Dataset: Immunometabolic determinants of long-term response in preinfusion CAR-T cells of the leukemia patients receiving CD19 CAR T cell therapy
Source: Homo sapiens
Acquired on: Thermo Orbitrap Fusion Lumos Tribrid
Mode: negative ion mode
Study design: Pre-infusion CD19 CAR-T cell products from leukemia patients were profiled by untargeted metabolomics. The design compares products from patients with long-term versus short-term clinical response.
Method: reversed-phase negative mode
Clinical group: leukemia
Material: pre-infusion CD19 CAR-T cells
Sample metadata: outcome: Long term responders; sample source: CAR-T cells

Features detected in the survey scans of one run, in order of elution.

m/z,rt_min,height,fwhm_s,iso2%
208.9839,12.58,4.6e4,5,-
202.0643,12.60,3.0e5,52,-
126.9052,12.60,2.6e5,10,-
135.0507,12.60,8.0e4,33,-
201.6812,12.60,4.7e4,3,-
231.9318,12.61,1.9e5,16,-
202.0612,12.61,1.3e5,12,-
206.9720,12.61,1.1e5,65,-
219.8455,12.61,9.3e4,139,-
229.8744,12.61,6.4e4,139,-
221.8424,12.61,5.7e4,125,-
187.9421,12.61,5.3e4,17,-
132.8680,12.61,4.9e4,139,-
265.8510,12.61,4.8e4,139,-
202.0581,12.62,9.6e4,23,-
129.0195,12.62,6.9e4,61,-
215.8685,12.64,3.5e5,139,-
217.8655,12.64,2.3e5,139,-
239.9030,12.64,9.9e4,139,-
242.9435,12.64,4.6e4,139,-
202.0995,12.66,7.3e4,10,-
233.9309,12.68,9.8e4,139,-
488.8286,12.68,4.8e4,125,-
209.9267,12.69,6.1e4,83,-
178.9780,12.72,1.1e5,66,-
129.9759,12.74,7.8e4,8,-
257.9137,12.74,4.9e4,139,-
111.0201,12.77,1.1e5,12,-
202.4722,12.80,5.0e4,15,-
111.0201,12.81,1.1e5,3,-
126.9052,12.82,1.4e5,5,-
197.9034,12.83,7.9e4,139,-
111.0201,12.86,1.1e5,4,-
135.9021,12.86,7.1e4,139,-
117.0195,12.87,8.6e4,67,-
129.9759,12.88,7.0e4,7,-
202.0545,12.88,6.0e4,5,-
201.6855,12.91,5.8e4,21,-
285.9087,12.91,5.3e4,139,-
111.0201,12.94,1.1e5,7,-
